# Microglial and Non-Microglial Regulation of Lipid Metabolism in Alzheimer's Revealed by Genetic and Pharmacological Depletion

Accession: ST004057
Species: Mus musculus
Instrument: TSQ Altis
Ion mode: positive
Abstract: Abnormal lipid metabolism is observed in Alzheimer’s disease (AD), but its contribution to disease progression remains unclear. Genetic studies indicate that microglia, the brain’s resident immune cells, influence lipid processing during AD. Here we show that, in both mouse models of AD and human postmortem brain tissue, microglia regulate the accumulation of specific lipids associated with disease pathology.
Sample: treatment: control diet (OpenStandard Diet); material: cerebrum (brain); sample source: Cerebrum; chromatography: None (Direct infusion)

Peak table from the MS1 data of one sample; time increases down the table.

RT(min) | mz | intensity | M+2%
6.79 | 623.0 | 1.8e5 | -
6.80 | 706.2 | 2.1e5 | -
6.81 | 685.7 | 5.0e5 | -
6.81 | 945.7 | 2.7e5 | -
6.83 | 621.3 | 3.1e5 | -
6.83 | 989.5 | 2.0e5 | -
6.84 | 905.4 | 2.9e5 | -
6.84 | 954.0 | 2.1e5 | -
6.85 | 912.5 | 2.3e5 | -
6.85 | 637.8 | 2.0e5 | -
6.87 | 707.1 | 2.4e5 | -
6.87 | 904.1 | 1.8e5 | -
6.88 | 649.0 | 2.8e5 | -
6.89 | 873.4 | 3.4e5 | -
6.89 | 930.3 | 2.1e5 | -
6.93 | 937.1 | 3.0e5 | -
6.93 | 620.7 | 2.0e5 | -
6.93 | 606.7 | 1.6e5 | -
6.95 | 976.0 | 2.1e5 | -
6.95 | 923.3 | 1.7e5 | -
